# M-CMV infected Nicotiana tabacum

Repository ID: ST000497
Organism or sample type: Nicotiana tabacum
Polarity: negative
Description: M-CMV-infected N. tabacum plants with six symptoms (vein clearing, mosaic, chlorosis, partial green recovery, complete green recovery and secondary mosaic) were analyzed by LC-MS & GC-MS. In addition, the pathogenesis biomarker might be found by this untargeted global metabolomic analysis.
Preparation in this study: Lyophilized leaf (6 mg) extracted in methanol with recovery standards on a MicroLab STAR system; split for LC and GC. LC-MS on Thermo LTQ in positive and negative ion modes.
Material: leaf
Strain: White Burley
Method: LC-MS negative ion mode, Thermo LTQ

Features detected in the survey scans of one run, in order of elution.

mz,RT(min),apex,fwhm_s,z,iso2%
258.3,3.69,1.1e3,4,-,-
314.9,3.69,9.7e2,3,-,-
499.0,3.69,9.4e2,5,-,-
301.2,3.69,9.2e2,3,-,-
399.3,3.69,7.8e2,3,-,-
221.1,3.70,3.6e3,3,-,-
111.0,3.70,2.4e3,9,-,-
517.3,3.70,2.0e3,3,-,-
210.1,3.70,1.1e3,16,-,-
837.4,3.70,1.0e3,3,1,-
735.2,3.70,8.1e2,2,1,-
630.8,3.70,8.0e2,4,-,-
304.9,3.70,7.7e2,4,-,-
557.2,3.70,6.5e2,9,-,-
373.0,3.70,1.4e3,4,-,-
217.1,3.70,1.2e3,3,-,-
420.4,3.70,8.2e2,2,-,-
741.2,3.70,7.1e2,5,-,-
387.3,3.70,6.8e2,3,-,-
852.3,3.70,6.6e2,3,-,-
449.2,3.71,2.9e3,2,1,-
542.1,3.71,2.7e3,2,-,-
250.9,3.71,2.4e3,31,-,-
426.4,3.71,1.9e3,2,-,-
451.3,3.71,1.1e3,2,-,-
311.1,3.71,9.0e2,4,-,-
317.1,3.71,7.4e2,3,-,-
511.1,3.71,7.4e2,7,-,-
490.2,3.71,7.1e2,3,-,-
421.3,3.71,6.7e2,2,-,-
334.4,3.72,1.0e3,4,-,-
749.5,3.72,7.9e2,4,-,-
789.5,3.72,7.1e2,3,-,-
667.5,3.72,6.9e2,7,-,-
356.7,3.72,6.4e2,5,-,-
463.1,3.73,4.7e3,2,1,-
510.5,3.73,1.0e3,2,-,-
748.6,3.73,8.4e2,7,-,-
348.1,3.73,7.0e2,3,-,-
532.5,3.73,6.8e2,4,-,-
178.3,3.74,3.2e3,4,-,-
334.9,3.74,9.3e2,6,-,-
543.2,3.74,8.1e2,3,-,-
308.1,3.74,8.0e2,6,-,-
491.2,3.74,7.7e2,7,-,-
268.1,3.74,6.5e2,12,-,-
680.4,3.74,6.4e2,7,-,-
341.2,3.75,4.1e3,2,1,-
266.9,3.75,1.9e3,16,-,-
600.3,3.75,8.4e2,4,-,-
314.5,3.75,8.1e2,5,-,-
541.3,3.75,7.6e2,10,-,-
407.1,3.75,7.2e2,18,-,-
454.4,3.75,7.2e2,3,-,-
388.9,3.75,7.0e2,3,-,-
803.3,3.75,3.3e3,2,1,-
236.9,3.75,1.7e3,7,-,-
429.2,3.75,1.1e3,3,-,-
275.1,3.75,1.0e3,4,-,-
265.0,3.75,1.0e3,21,-,-
406.4,3.75,6.6e2,3,-,-
595.2,3.76,2.2e3,6,1,-
563.2,3.76,1.0e3,3,-,-
355.0,3.76,7.8e2,9,-,-
622.2,3.76,6.8e2,3,-,-
516.5,3.77,2.2e3,2,-,-
351.4,3.77,9.5e2,2,-,-
703.4,3.77,9.4e2,2,1,-
338.2,3.77,7.5e2,6,-,-
405.1,3.77,7.0e2,11,-,-
391.1,3.77,6.6e2,7,-,-
518.3,3.78,2.5e3,3,-,-
938.1,3.78,2.3e3,2,-,-
516.0,3.78,1.6e3,5,-,-
424.3,3.78,1.3e3,2,-,-
578.4,3.78,9.2e2,6,1,-
258.5,3.78,9.2e2,4,-,-
434.6,3.78,8.3e2,8,-,-
337.1,3.78,7.0e2,5,-,-
316.1,3.78,6.4e2,7,-,-
387.2,3.79,1.6e3,3,-,-
495.2,3.79,8.7e2,8,-,-
593.0,3.79,8.0e2,8,-,-
437.0,3.79,7.7e2,4,-,-
289.2,3.79,3.3e3,2,1,22
587.4,3.79,8.8e2,2,-,-
329.1,3.79,8.7e2,9,-,-
461.1,3.79,7.8e2,3,-,-
696.3,3.79,6.7e2,5,-,-
252.2,3.79,6.5e2,6,-,-
476.3,3.79,6.4e2,4,-,-
415.2,3.80,2.0e3,3,1,-
313.2,3.80,1.4e3,4,-,-
328.2,3.80,8.9e2,5,-,-
340.2,3.80,8.2e2,4,-,-
499.1,3.80,7.6e2,4,-,-
621.0,3.80,7.3e2,4,-,-
822.3,3.80,6.8e2,4,1,-
238.2,3.80,6.4e2,7,-,-
453.3,3.81,3.2e3,2,-,-
272.9,3.81,1.2e3,8,-,-
820.4,3.81,9.3e2,3,-,-
388.3,3.81,8.1e2,7,-,-
299.2,3.81,7.3e2,22,-,-
307.2,3.82,2.0e3,7,-,-
417.0,3.82,9.1e2,9,-,-
440.5,3.82,8.3e2,7,-,-
803.5,3.82,6.6e2,7,-,-
857.2,3.83,4.0e3,2,1,-
401.1,3.83,3.8e3,2,-,-
341.2,3.83,3.5e3,2,1,-
685.5,3.83,1.3e3,3,1,-
873.2,3.83,1.2e3,2,-,-
441.1,3.83,1.1e3,2,-,-
439.0,3.83,1.0e3,3,-,-
637.9,3.83,7.3e2,8,-,-
339.3,3.84,1.6e3,2,-,-
334.5,3.84,8.4e2,3,-,-
319.6,3.84,7.2e2,17,-,-
350.7,3.84,1.1e3,5,-,-
581.3,3.84,1.1e3,4,-,-
461.5,3.84,7.7e2,7,-,-
362.5,3.84,7.6e2,3,-,-
357.2,3.85,1.5e3,4,-,-
423.2,3.85,6.9e2,3,-,-
293.1,3.85,6.9e2,10,-,-
702.2,3.85,6.5e2,4,-,-
178.3,3.86,2.2e3,4,-,-
391.2,3.86,1.4e3,2,-,-
474.8,3.86,1.3e3,1,-,-
634.5,3.86,8.4e2,11,-,-
402.7,3.86,8.2e2,13,-,-
793.5,3.86,7.6e2,3,-,-
404.7,3.86,6.6e2,9,-,-
453.0,3.87,2.6e3,3,1,-
301.3,3.87,2.0e3,1,1,-
206.3,3.87,1.3e3,3,-,-
334.2,3.87,1.2e3,5,-,-
257.2,3.87,7.7e2,16,-,-
636.6,3.87,6.7e2,5,-,-
515.1,3.87,6.7e2,11,-,-
220.2,3.88,4.2e3,2,-,-
453.3,3.88,2.7e3,3,1,-
272.4,3.88,1.1e3,6,-,-
327.8,3.88,8.9e2,3,-,-
648.2,3.88,8.2e2,3,-,-
662.6,3.88,7.5e2,2,-,-
542.5,3.88,2.7e3,5,-,-
541.6,3.88,1.5e3,3,-,-
471.3,3.88,1.3e3,2,-,-
519.2,3.88,1.1e3,4,-,-
565.0,3.88,1.0e3,12,-,-
280.5,3.88,1.0e3,10,-,-
509.3,3.88,9.4e2,4,-,-
540.5,3.88,7.0e2,6,-,-
805.4,3.89,4.6e3,2,1,-
449.2,3.89,2.9e3,6,1,-
564.5,3.89,1.6e3,3,-,-
588.2,3.89,1.1e3,4,-,-
356.4,3.89,9.8e2,5,-,-
247.0,3.89,9.8e2,27,-,-
543.9,3.89,9.0e2,7,-,-
317.8,3.89,8.3e2,4,-,-
412.3,3.89,6.6e2,14,-,-
206.9,3.90,1.8e3,18,-,-
314.9,3.90,9.2e2,6,-,-
586.4,3.90,7.2e2,3,-,-
312.4,3.91,1.0e3,4,-,-
397.0,3.91,6.5e2,2,-,-
488.1,3.91,6.4e2,3,-,-
297.2,3.92,2.0e3,8,-,-
272.8,3.92,1.3e3,9,-,-
258.7,3.92,1.2e3,7,-,-
456.8,3.92,6.8e2,8,-,-
236.4,3.92,1.7e3,4,-,-
82.4,3.92,1.7e3,6,-,-
277.3,3.92,1.5e3,4,-,-
733.2,3.92,1.2e3,2,1,-
388.5,3.92,9.3e2,4,-,-
334.9,3.92,8.1e2,4,-,-
378.9,3.92,7.1e2,6,-,-
593.6,3.92,7.1e2,6,-,-
744.7,3.92,6.5e2,5,-,-
287.0,3.92,6.4e2,9,-,-
467.3,3.93,1.7e3,6,-,-
600.3,3.93,7.2e2,3,-,-
574.8,3.93,6.6e2,11,-,-
350.5,3.94,1.3e3,8,-,-
527.3,3.94,1.1e3,3,-,-
261.0,3.94,7.8e2,7,-,-
468.6,3.95,4.1e3,2,-,-
425.0,3.95,3.9e3,3,1,-
413.3,3.95,3.4e3,2,1,21
424.3,3.95,2.0e3,2,-,-
419.2,3.95,9.4e2,2,-,-
511.0,3.95,8.6e2,4,-,-
365.0,3.95,8.5e2,6,-,-
342.3,3.95,6.5e2,4,-,-
619.8,3.95,6.5e2,7,-,-
249.1,3.96,2.0e3,4,-,-
201.1,3.96,2.0e3,5,-,-
542.9,3.96,1.5e3,3,-,-
350.9,3.96,1.1e3,5,-,-
310.8,3.96,1.1e3,2,-,-
326.4,3.96,9.3e2,4,-,-
271.2,3.96,8.9e2,11,-,-
768.8,3.96,6.8e2,5,-,-
513.1,3.96,6.8e2,8,-,-
578.9,3.96,6.5e2,4,-,-
578.1,3.96,6.5e2,5,-,-
357.2,3.97,3.8e3,1,1,-
517.3,3.97,2.4e3,2,-,-
518.4,3.97,1.4e3,3,-,-
601.4,3.97,8.9e2,3,-,-
579.3,3.97,8.3e2,5,-,-
393.4,3.97,8.2e2,4,-,-
391.4,3.97,7.8e2,3,-,-
300.4,3.97,8.5e2,4,-,-
278.7,3.97,8.4e2,3,-,-
469.2,3.97,8.1e2,7,-,-
285.2,3.97,7.9e2,4,-,-
516.2,3.97,6.9e2,4,-,-
462.7,3.97,6.6e2,7,-,-
363.1,3.97,6.5e2,5,-,-
434.7,3.98,7.9e2,12,-,-
236.8,3.99,1.7e3,6,-,-
359.0,3.99,8.7e2,5,-,-
528.6,3.99,7.2e2,10,-,-
997.3,3.99,6.8e2,2,-,-
369.2,4.00,3.2e3,2,1,-
489.4,4.00,1.6e3,3,1,-
841.2,4.00,7.1e2,3,-,-
509.6,4.00,6.9e2,9,-,-
607.9,4.00,6.7e2,5,-,-
452.8,4.00,6.5e2,4,-,-
474.7,4.00,6.4e2,5,-,-
250.6,4.01,3.2e3,5,-,-
266.2,4.01,1.0e3,11,-,-
533.7,4.01,7.6e2,5,-,-
265.1,4.01,2.7e3,3,-,-
563.2,4.01,1.8e3,2,1,-
846.5,4.02,2.9e3,5,-,-
542.7,4.02,2.5e3,2,-,-
889.1,4.02,1.6e3,2,1,26
485.0,4.02,1.5e3,3,1,-
312.7,4.02,1.2e3,10,-,-
316.9,4.02,8.4e2,4,-,-
541.4,4.02,8.1e2,8,-,-
310.1,4.02,7.7e2,3,-,-
520.5,4.03,8.6e2,11,-,-
371.2,4.04,5.3e3,2,1,-
451.3,4.04,1.4e3,4,-,-
491.4,4.04,1.4e3,4,-,-
350.2,4.04,1.1e3,5,-,-
646.5,4.04,1.0e3,8,-,-
835.4,4.04,8.4e2,3,-,-
407.3,4.04,6.7e2,6,-,-
364.7,4.05,1.1e3,5,-,-
535.3,4.05,1.0e3,11,-,-
393.0,4.05,8.3e2,3,-,-
296.5,4.05,7.6e2,9,-,-
428.7,4.05,7.4e2,7,-,-
688.2,4.05,6.9e2,3,1,-
623.4,4.05,6.7e2,5,-,-
274.2,4.05,6.6e2,5,-,-
337.0,4.05,6.4e2,8,-,-
494.7,4.05,6.4e2,10,-,-
395.2,4.05,5.8e3,2,1,-
334.7,4.05,1.2e3,12,-,-
289.1,4.05,1.1e3,7,-,-
607.3,4.05,8.6e2,4,1,-
365.9,4.05,8.0e2,7,-,-
874.4,4.05,6.6e2,6,-,-
315.0,4.06,1.5e3,4,-,-
577.3,4.06,9.4e2,8,-,-
305.1,4.06,8.7e2,5,-,-
292.8,4.06,7.7e2,6,-,-
190.0,4.06,7.3e2,5,-,-
657.1,4.06,7.3e2,9,-,-
316.0,4.06,6.7e2,8,-,-
568.6,4.06,6.6e2,10,-,-
492.5,4.06,6.6e2,6,-,-
524.1,4.06,6.5e2,2,-,-
265.0,4.07,3.2e3,2,-,-
850.2,4.07,2.1e3,2,-,-
285.2,4.07,1.1e3,3,-,-
967.0,4.07,9.6e2,4,1,-
470.4,4.07,9.2e2,10,-,-
489.3,4.07,7.7e2,6,-,-
331.2,4.07,7.6e2,9,-,-
306.4,4.07,7.5e2,5,-,-
313.3,4.08,3.1e3,2,1,-
651.5,4.08,1.5e3,1,-,-
326.2,4.08,1.2e3,5,-,-
472.4,4.08,1.1e3,8,-,-
258.5,4.08,1.1e3,7,-,-
340.2,4.08,9.4e2,5,-,-
348.9,4.08,9.0e2,3,-,-
769.6,4.08,6.8e2,5,-,-
334.2,4.09,9.8e2,6,-,-
418.3,4.09,7.6e2,7,-,-
675.1,4.09,6.5e2,8,-,-
353.1,4.09,6.5e2,7,-,-
325.3,4.09,2.3e3,5,-,-
281.2,4.09,2.0e3,15,-,-
373.0,4.09,1.5e3,7,-,-
450.3,4.09,1.0e3,8,-,-
471.2,4.09,9.9e2,5,-,-
419.0,4.09,7.1e2,10,-,-
279.1,4.10,1.1e3,8,-,-
82.1,4.10,9.2e2,5,-,-
585.3,4.10,7.2e2,8,-,-
308.7,4.10,6.9e2,5,-,-
250.8,4.11,3.2e3,5,-,-
280.7,4.11,1.6e3,6,-,-
440.4,4.11,6.8e2,9,-,-
578.6,4.11,6.6e2,6,-,-
177.0,4.12,2.7e3,35,-,-
236.3,4.12,1.6e3,6,-,-
350.6,4.12,1.2e3,3,-,-
294.2,4.12,9.8e2,2,-,-
563.4,4.12,9.5e2,4,-,-
667.4,4.12,8.3e2,2,-,-
602.4,4.12,6.5e2,6,-,-
111.1,4.13,2.5e3,7,-,-
565.3,4.13,1.2e3,3,-,-
440.6,4.13,8.5e2,7,-,-
443.3,4.13,8.1e2,6,-,-
432.4,4.13,7.2e2,5,-,-
352.5,4.13,7.0e2,4,-,-
342.3,4.13,6.7e2,5,-,-
347.1,4.13,6.6e2,19,-,-
356.7,4.14,1.3e3,9,-,-
264.2,4.14,1.3e3,9,-,-
587.1,4.14,1.2e3,2,-,-
521.2,4.14,1.1e3,2,-,-
517.2,4.14,8.6e2,3,-,-
543.2,4.14,8.1e2,4,-,-
240.3,4.14,6.8e2,5,-,-
626.6,4.14,6.5e2,4,-,-
509.2,4.14,6.4e2,4,-,-
263.1,4.14,3.4e3,2,-,-
842.6,4.14,1.6e3,3,-,-
635.6,4.14,1.4e3,3,-,-
272.7,4.14,1.3e3,3,-,-
311.2,4.14,1.3e3,3,-,-
412.7,4.14,7.3e2,3,-,-
106.5,4.15,4.2e3,2,-,-
247.0,4.15,9.9e2,8,-,-
993.6,4.15,9.1e2,4,-,-
358.4,4.15,8.7e2,7,-,-
409.0,4.15,7.3e2,4,-,-
569.3,4.15,7.3e2,5,-,-
250.2,4.16,2.1e3,4,-,-
708.2,4.16,1.2e3,4,-,-
194.0,4.16,1.1e3,3,-,-
712.5,4.16,1.1e3,6,-,-
942.4,4.16,1.1e3,3,-,-
252.2,4.16,1.0e3,3,-,-
414.0,4.16,1.0e3,2,-,-
730.9,4.16,1.0e3,5,-,-
331.6,4.16,8.9e2,2,-,-
732.8,4.16,8.8e2,4,-,-
451.0,4.16,8.3e2,3,-,-
524.7,4.16,7.3e2,7,-,-
824.4,4.16,7.2e2,6,-,-
449.1,4.16,4.1e3,3,-,-
433.0,4.16,4.1e3,3,-,-
316.3,4.16,4.0e3,3,-,-
205.1,4.16,2.2e3,9,-,-
220.0,4.16,2.0e3,3,-,-
203.1,4.16,1.9e3,5,-,-
427.1,4.16,1.6e3,6,-,-
218.1,4.16,1.4e3,3,-,-
209.1,4.16,1.4e3,3,-,-
315.5,4.16,1.2e3,4,-,-
516.4,4.16,9.0e2,4,-,-
860.4,4.16,8.9e2,4,-,-
476.4,4.16,8.5e2,12,-,-
737.5,4.16,6.9e2,7,-,-
390.0,4.17,3.1e3,3,1,-
110.1,4.17,1.5e3,4,-,-
679.4,4.17,1.2e3,3,-,-
338.5,4.17,8.0e2,8,-,-
513.8,4.17,8.0e2,4,-,-
154.3,4.18,4.8e3,3,-,-
364.9,4.18,3.9e3,2,1,-
910.7,4.18,3.4e3,3,-,-
389.1,4.18,2.8e3,4,-,-
699.5,4.18,2.3e3,3,1,-
715.2,4.18,2.0e3,3,1,-
341.1,4.18,1.6e3,3,-,-
469.3,4.18,1.6e3,3,-,-
783.2,4.18,1.4e3,2,-,-
388.2,4.18,1.4e3,3,-,-
693.6,4.18,1.4e3,3,-,-
874.3,4.18,8.3e2,3,-,-
499.3,4.18,8.0e2,5,-,-
387.1,4.18,7.8e2,5,-,-
765.4,4.18,7.4e2,4,-,-
